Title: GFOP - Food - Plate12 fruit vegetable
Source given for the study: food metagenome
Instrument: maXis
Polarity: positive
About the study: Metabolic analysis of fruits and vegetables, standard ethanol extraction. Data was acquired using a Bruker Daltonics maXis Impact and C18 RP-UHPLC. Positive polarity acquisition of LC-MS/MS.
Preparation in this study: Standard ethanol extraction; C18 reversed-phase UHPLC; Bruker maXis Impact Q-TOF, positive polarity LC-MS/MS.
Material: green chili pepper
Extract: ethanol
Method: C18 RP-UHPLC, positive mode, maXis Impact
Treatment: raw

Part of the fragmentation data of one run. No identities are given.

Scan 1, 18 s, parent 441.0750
(80.9484;511)
(82.9453;206)
(96.9232;88)
(98.9212;38)
(116.9924;65)
(135.0023;114)
(199.9895;21)
(200.9752;107)
(203.0536;1000)
(204.0552;68)
(205.0695;55)
(225.0340;143)
(229.0315;34)
(259.0796;62)
(261.0107;197)
(261.0585;119)
(263.0085;71)
(263.0680;38)
(365.1049;148)
(381.0769;21)
(439.1486;80)

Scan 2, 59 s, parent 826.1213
(146.0606;24)
(188.0698;233)
(189.0732;26)
(205.0975;138)
(622.0280;1000)
(623.0325;143)

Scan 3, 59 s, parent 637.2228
(165.0544;42)
(188.0701;1000)
(189.0742;145)
(205.0972;339)
(206.1015;35)
(271.0793;54)
(355.1576;46)
(455.1085;39)

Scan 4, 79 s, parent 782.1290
(144.0807;1000)
(145.0833;93)
(146.0852;23)
(161.1066;323)
(622.0225;175)

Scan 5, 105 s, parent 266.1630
(112.1126;170)
(113.1160;54)
(120.0799;69)
(123.0436;1000)
(124.0469;97)
(129.1393;65)
(137.0589;44)
(172.9535;39)
(222.1120;297)
(223.1148;63)

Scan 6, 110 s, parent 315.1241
(105.0333;388)
(149.0584;1000)
(150.0634;131)
(219.0185;54)

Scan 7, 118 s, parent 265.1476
(105.0342;56)
(117.0343;122)
(121.1041;50)
(123.0448;70)
(145.0292;885)
(146.0302;83)
(149.0603;209)
(177.0544;1000)
(178.0602;58)

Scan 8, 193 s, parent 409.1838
(110.0701;45)
(120.0785;47)
(129.1033;36)
(130.1021;38)
(136.0748;44)
(203.0571;39)
(212.1314;34)
(229.1189;58)
(230.1351;40)
(323.1968;95)
(409.1828;1000)

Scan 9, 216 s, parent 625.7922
(393.9705;32)
(415.9700;20)
(455.9847;29)
(475.9920;26)
(477.9905;47)
(478.9904;28)
(535.7592;71)
(536.2634;46)
(540.0054;94)
(541.0098;80)
(558.0141;47)
(559.0164;20)
(592.3864;26)
(616.7886;164)
(617.2897;124)
(617.7902;49)
(622.0286;598)
(623.0318;1000)
(624.0333;170)

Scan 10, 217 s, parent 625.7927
(331.9536;24)
(351.9574;22)
(393.9694;32)
(413.9777;21)
(415.9742;24)
(455.9876;36)
(475.9932;42)
(476.9987;26)
(477.9886;51)
(478.9899;25)
(540.0057;107)
(541.0108;78)
(558.0153;28)
(559.0192;35)
(616.7889;25)
(617.2889;20)
(622.0286;652)
(623.0314;1000)
(624.0324;174)

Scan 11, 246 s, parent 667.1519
(287.0548;1000)
(288.0599;196)
(289.0589;27)
(622.0294;254)
(623.0352;28)
(667.1490;27)

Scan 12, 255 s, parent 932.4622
(70.0664;58)
(120.0842;65)
(147.1149;79)
(169.1337;137)
(197.1299;117)
(204.1369;120)
(207.0657;89)
(301.1317;64)
(301.1877;1000)
(302.1937;152)
(311.1674;111)
(400.2572;92)
(522.2318;80)
(539.2600;122)
(592.7975;61)
(593.2669;173)
(602.2883;65)
(610.2987;94)
(732.8403;75)
(779.3557;59)
(867.4144;70)
(932.4608;690)

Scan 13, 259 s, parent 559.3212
(72.0810;184)
(86.0976;341)
(120.0824;110)
(175.1197;92)
(185.1643;1000)
(186.1655;182)
(199.0739;99)
(213.1578;320)
(216.0963;188)
(226.0828;184)
(228.1348;168)
(244.0922;351)
(253.1653;153)
(305.1589;150)
(322.1873;269)
(323.1905;92)
(339.1650;105)
(358.1377;271)
(435.2370;94)
(435.2730;204)
(471.2159;193)
(548.3562;168)

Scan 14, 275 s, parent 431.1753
(105.0706;48)
(121.1012;98)
(135.1176;51)
(149.1332;46)
(158.9968;88)
(159.1180;50)
(177.0050;73)
(189.0053;56)
(189.1622;58)
(191.0380;98)
(201.0069;121)
(219.0175;318)
(237.0282;374)
(238.0318;55)
(255.0373;93)
(261.0276;251)
(279.0380;1000)
(280.0381;72)
(321.0533;73)
(353.1744;86)
(357.1724;100)
(399.1823;70)

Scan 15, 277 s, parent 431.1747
(93.0699;51)
(98.9754;56)
(119.0870;72)
(121.1005;188)
(158.9968;147)
(177.0051;147)
(187.1464;58)
(189.1644;50)
(200.0443;56)
(201.0047;97)
(209.1022;52)
(213.0077;70)
(219.0177;226)
(237.0276;512)
(255.0424;70)
(261.0282;244)
(279.0390;1000)
(280.0438;76)
(321.0506;85)
(353.1858;50)
(357.1724;79)
(371.1878;64)

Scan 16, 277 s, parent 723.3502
(120.0809;79)
(137.0702;54)
(146.0603;137)
(222.1601;37)
(250.1547;1000)
(251.1573;158)
(252.1628;26)
(265.1340;33)
(282.1104;35)
(293.1271;117)
(294.1302;30)
(299.1336;20)
(309.1216;45)
(329.1536;20)
(344.0918;25)
(355.1292;46)
(429.1871;24)
(474.2016;120)
(475.2042;31)
(723.3510;285)

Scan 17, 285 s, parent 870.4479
(121.1038;19)
(124.1120;617)
(125.1153;51)
(145.0503;29)
(161.1329;24)
(205.0616;20)
(238.1443;79)
(249.0592;20)
(301.2131;18)
(374.2651;27)
(424.3154;38)
(442.2596;19)
(442.3319;876)
(443.3349;277)
(444.3460;96)
(445.2538;26)
(445.3582;28)
(460.3400;243)
(461.3453;66)
(570.7446;22)
(826.4614;23)
(870.4474;1000)

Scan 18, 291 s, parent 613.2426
(85.0286;101)
(121.1001;70)
(127.0391;42)
(129.0557;68)
(145.0478;42)
(149.1302;45)
(161.1317;69)
(215.1806;50)
(219.0193;72)
(237.0281;133)
(261.0283;223)
(271.2409;71)
(279.0388;1000)
(280.0440;65)
(297.0461;52)
(321.0497;316)
(335.0652;118)
(347.0314;66)
(389.0397;232)
(407.0490;95)
(467.0716;132)
(489.2500;77)

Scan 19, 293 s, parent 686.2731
(85.0283;37)
(199.1448;32)
(201.0383;22)
(234.0395;35)
(279.0384;51)
(314.0537;31)
(315.0636;105)
(329.0168;24)
(363.0894;524)
(364.0920;91)
(365.1054;672)
(366.1097;131)
(367.1108;33)
(371.0287;103)
(389.0391;131)
(390.0443;27)
(431.0542;62)
(505.2775;22)
(622.0305;25)
(683.3246;1000)
(684.3276;400)
(686.2720;59)

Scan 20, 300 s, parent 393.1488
(91.0537;56)
(93.0718;77)
(105.0714;74)
(109.0997;76)
(119.0884;62)
(121.1022;125)
(133.1030;79)
(158.9967;110)
(177.0049;90)
(189.0034;60)
(189.1599;49)
(194.9929;65)
(201.0051;93)
(213.0057;70)
(219.0170;430)
(237.0282;883)
(255.0384;140)
(261.0267;319)
(279.0399;1000)
(280.0408;90)
(321.0488;74)
(389.0449;69)

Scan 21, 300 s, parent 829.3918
(120.0793;38)
(124.1109;55)
(146.0588;67)
(211.1437;27)
(222.1584;45)
(250.1555;1000)
(251.1574;159)
(293.1298;65)
(310.1901;98)
(312.2077;41)
(338.1870;136)
(339.1897;28)
(356.1969;140)
(357.2022;37)
(358.2122;35)
(474.2044;94)
(475.2038;34)
(723.3447;86)
(724.3516;33)
(826.4601;110)
(827.4600;47)
(829.3911;502)

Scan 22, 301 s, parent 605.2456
(85.0294;62)
(121.1013;44)
(129.0548;69)
(147.0654;40)
(149.1340;48)
(219.0168;104)
(237.0291;153)
(261.0274;206)
(271.2418;74)
(279.0384;1000)
(280.0417;98)
(297.0490;42)
(307.0337;69)
(321.0497;287)
(322.0535;44)
(335.0647;123)
(347.0292;65)
(389.0400;243)
(390.0439;56)
(407.0472;82)
(467.0719;135)
(489.2500;63)

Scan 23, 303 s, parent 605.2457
(85.0297;62)
(107.0859;43)
(109.1014;37)
(124.0390;51)
(129.0540;80)
(149.1310;39)
(201.0053;38)
(219.0182;76)
(237.0287;138)
(261.0274;172)
(271.2405;56)
(279.0389;1000)
(280.0417;100)
(321.0493;245)
(335.0654;112)
(347.0288;52)
(363.0576;53)
(389.0391;193)
(390.0422;38)
(407.0474;60)
(467.0741;80)
(489.2559;94)

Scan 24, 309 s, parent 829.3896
(120.0819;49)
(137.0698;28)
(146.0574;64)
(250.1550;1000)
(251.1573;167)
(265.1313;24)
(293.1241;88)
(309.1202;23)
(310.1878;48)
(312.2065;87)
(338.1877;112)
(339.1926;41)
(356.1966;114)
(429.1707;24)
(446.2073;27)
(474.1973;34)
(475.2062;25)
(723.3486;77)
(724.3453;35)
(811.3809;49)
(812.3825;24)
(829.3903;572)

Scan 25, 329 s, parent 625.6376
(331.9523;35)
(393.9693;40)
(413.9748;31)
(415.9720;33)
(455.9863;38)
(475.9940;49)
(477.9897;73)
(540.0056;159)
(541.0078;51)
(558.0159;63)
(559.0219;21)
(622.0287;1000)
(623.0322;530)
(624.0321;95)

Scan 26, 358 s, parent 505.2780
(185.0407;62)
(343.2243;1000)
(344.2287;251)
(505.2771;589)

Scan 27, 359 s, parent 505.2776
(185.0428;74)
(325.2131;33)
(343.2249;1000)
(344.2274;238)
(345.2320;44)
(505.2783;426)

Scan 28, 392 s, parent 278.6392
(98.9783;108)
(104.1063;575)
(112.9879;301)
(124.9991;310)
(130.9995;368)
(136.9319;330)
(149.0142;294)
(154.9446;170)
(162.9463;111)
(172.9540;168)
(180.9586;281)
(184.0755;1000)
(190.9540;118)
(198.9686;296)
(210.9646;115)
(216.9788;433)
(228.9791;145)
(246.9877;158)

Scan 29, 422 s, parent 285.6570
(86.0961;218)
(104.1085;363)
(112.9915;171)
(124.9990;167)
(131.0030;133)
(136.9294;307)
(139.0301;129)
(149.0117;204)
(154.9394;284)
(172.9538;176)
(180.9583;164)
(184.0722;1000)
(190.9640;123)
(198.9685;333)
(216.9755;242)
(217.9855;110)
(228.9774;302)

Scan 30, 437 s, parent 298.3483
(156.1761;12)
(158.1906;125)
(159.1937;10)
(184.2053;11)
(186.2231;112)
(187.2245;18)
(298.3471;1000)

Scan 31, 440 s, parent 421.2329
(146.9801;320)
(203.0435;60)
(221.0539;344)
(321.1436;682)
(322.1471;85)
(419.1824;789)
(421.2323;1000)

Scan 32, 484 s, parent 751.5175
(133.0857;28)
(161.0794;24)
(177.1113;24)
(291.2298;28)
(493.3884;29)
(751.5164;1000)

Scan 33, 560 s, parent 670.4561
(575.4995;96)
(622.0292;63)
(667.3983;131)
(670.4564;1000)

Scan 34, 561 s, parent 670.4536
(117.0924;36)
(389.2580;38)
(575.5051;49)
(667.4073;59)
(670.4568;1000)

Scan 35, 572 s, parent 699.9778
(575.5051;53)
(599.5046;52)
(699.9770;1000)

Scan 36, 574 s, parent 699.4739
(505.3394;31)
(575.5043;62)
(599.5074;39)
(600.5095;52)
(699.4766;1000)

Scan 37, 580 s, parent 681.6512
(100.1130;106)
(364.3575;186)
(365.1419;47)
(365.3630;86)
(381.3830;1000)
(382.3878;337)
(645.6295;807)
(646.6312;416)
(647.6367;113)
(663.6340;114)
(678.7816;53)
(679.1080;50)
(679.4446;47)

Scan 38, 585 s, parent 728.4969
(175.1325;35)
(603.5245;59)
(728.4983;1000)

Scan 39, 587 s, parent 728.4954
(337.1034;208)
(728.4969;1000)

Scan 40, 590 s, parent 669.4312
(573.4871;54)
(574.4945;38)
(575.5056;70)
(622.0269;55)
(646.4284;47)
(667.4105;127)
(669.4269;1000)

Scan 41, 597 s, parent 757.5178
(184.0733;1000)
(185.0740;71)
(186.1237;28)
(575.5122;22)
(632.5753;20)
(755.4503;44)
(757.5189;684)

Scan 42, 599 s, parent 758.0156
(175.1326;33)
(184.0739;1000)
(185.0773;61)
(563.3745;20)
(575.5020;21)
(631.5682;29)
(755.4588;71)
(756.4238;23)
(758.0204;742)

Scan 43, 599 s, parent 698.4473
(262.2514;143)
(263.2537;59)
(384.3269;104)
(401.3514;45)
(516.4753;36)
(575.5024;81)
(576.5173;33)
(597.4897;43)
(598.4966;40)
(599.5054;64)
(665.6099;35)
(675.4429;89)
(675.9496;47)
(696.4720;36)
(698.4534;1000)

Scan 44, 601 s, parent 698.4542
(262.2551;271)
(263.2582;70)
(280.2657;52)
(313.2770;55)
(384.3297;107)
(385.3355;45)
(401.3526;56)
(475.2902;53)
(516.4741;45)
(575.4988;132)
(597.4813;92)
(599.5045;44)
(601.5244;50)
(675.4581;47)
(698.4514;1000)

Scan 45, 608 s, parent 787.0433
(183.0420;23)
(184.0733;748)
(185.0764;38)
(447.2904;19)
(563.3776;22)
(601.5217;28)
(621.4119;24)
(659.5411;19)
(659.5991;110)
(660.5950;58)
(661.6029;20)
(784.4993;19)
(784.5867;94)
(785.5322;67)
(787.0408;1000)

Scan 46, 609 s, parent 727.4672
(149.0013;32)
(475.2788;33)
(599.5048;80)
(600.5087;51)
(603.5292;46)
(704.4703;75)
(704.9560;32)
(724.4874;28)
(725.5085;34)
(727.4701;1000)

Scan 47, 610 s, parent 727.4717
(148.9984;45)
(475.2878;45)
(599.5022;112)
(600.5034;61)
(603.5341;43)
(604.5493;32)
(622.0272;81)
(627.4714;48)
(704.4715;93)
(704.9690;60)
(705.4710;32)
(725.5043;32)
(727.4691;1000)

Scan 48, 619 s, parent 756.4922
(87.0431;23)
(184.0732;556)
(203.0530;26)
(313.2760;26)
(335.2633;37)
(631.5667;22)
(733.4970;42)
(733.9912;33)
(756.4910;1000)

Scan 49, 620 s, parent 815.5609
(157.0985;32)
(337.1041;178)
(338.1129;31)
(447.2974;26)
(505.3382;24)
(563.3468;23)
(619.4011;24)
(631.5775;32)
(673.6072;27)
(687.6246;134)
(688.6310;61)
(689.6320;25)
(737.4954;29)
(815.5591;1000)

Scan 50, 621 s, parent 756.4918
(87.0439;32)
(184.0733;511)
(203.0516;24)
(631.5534;30)
(733.4745;41)
(733.9891;35)
(756.4919;1000)

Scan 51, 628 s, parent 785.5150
(183.0426;37)
(184.0728;412)
(417.2489;31)
(657.5877;47)
(659.5962;176)
(660.5609;38)
(660.6048;72)
(762.5062;45)
(785.5134;1000)

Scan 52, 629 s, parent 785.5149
(184.0742;363)
(185.0793;22)
(417.2478;24)
(475.2824;21)
(599.5013;24)
(649.4034;20)
(657.5915;29)
(659.6002;117)
(660.5933;45)
(661.6000;25)
(762.5137;44)
(763.0196;20)
(785.5143;1000)

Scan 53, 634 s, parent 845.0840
(184.0731;193)
(447.2959;24)
(505.3470;30)
(563.3716;27)
(621.4034;17)
(659.5960;47)
(701.6403;27)
(702.6588;17)
(737.5026;17)
(842.6556;26)
(843.4809;18)
(843.5528;77)
(845.0803;1000)

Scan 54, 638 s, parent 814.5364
(200.1129;18)
(425.4008;20)
(475.2863;31)
(533.3231;27)
(649.4102;20)
(687.6340;65)
(688.6309;56)
(707.4495;19)
(765.4940;18)
(791.5286;42)
(792.0317;23)
(792.5257;24)
(814.5337;1000)

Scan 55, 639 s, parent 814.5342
(157.1254;20)
(200.1265;26)
(337.1064;29)
(475.2979;20)
(649.4062;18)
(687.6336;78)
(688.6351;39)
(707.4681;19)
(765.5033;22)
(791.5305;24)
(814.5323;1000)

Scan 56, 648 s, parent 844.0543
(184.0712;69)
(190.9034;23)
(258.1608;25)
(339.1655;19)
(475.2901;33)
(533.3216;21)
(591.3586;33)
(649.4143;43)
(659.5948;36)
(707.4573;33)
(765.4950;26)
(820.5536;37)
(821.0540;22)
(844.0547;1000)

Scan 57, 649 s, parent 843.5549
(87.0439;33)
(184.0736;43)
(200.1215;19)
(203.1268;15)
(229.1394;15)
(337.1113;14)
(417.2471;17)
(475.2853;41)
(533.3286;27)
(591.3655;15)
(599.5170;17)
(649.4116;26)
(659.6048;21)
(707.4549;25)
(765.4996;20)
(820.5499;31)
(821.0528;29)
(822.0610;14)
(823.5361;17)
(841.0867;20)
(843.5544;1000)

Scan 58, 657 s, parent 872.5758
(157.1253;22)
(200.1178;34)
(417.2453;26)
(475.2888;25)
(533.3276;26)
(591.3694;18)
(647.3981;21)
(649.4088;37)
(707.4616;28)
(765.4731;21)
(870.1044;28)
(870.5975;20)
(872.5752;1000)

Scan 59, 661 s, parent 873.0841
(87.0431;31)
(190.9010;31)
(359.2055;25)
(475.2893;76)
(533.3217;34)
(591.3807;33)
(707.4426;33)
(765.4797;29)
(873.0802;1000)

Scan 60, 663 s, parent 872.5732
(190.9032;49)
(475.2939;46)
(872.5746;1000)

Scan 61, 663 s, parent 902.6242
(679.4573;33)
(737.4984;28)
(902.6232;1000)

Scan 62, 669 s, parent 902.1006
(117.0943;14)
(200.1227;48)
(258.1620;14)
(319.2094;17)
(359.2073;14)
(417.2428;23)
(475.2844;24)
(533.3134;31)
(591.3663;22)
(649.4125;27)
(650.4160;18)
(707.4584;37)
(765.4980;19)
(823.5464;25)
(878.6031;24)
(881.5827;12)
(899.1085;26)
(899.6002;18)
(902.0970;1000)

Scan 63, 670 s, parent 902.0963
(99.0771;14)
(200.1212;13)
(203.1274;22)
(261.1723;16)
(417.2394;17)
(475.2824;25)
(533.3259;16)
(591.3630;26)
(592.3783;14)
(649.4089;46)
(707.4462;17)
(708.4651;14)
(765.4968;22)
(766.4979;16)
(823.5389;29)
(878.5837;17)
(879.0936;15)
(881.5878;20)
(899.1140;16)
(899.6240;25)
(902.0998;1000)
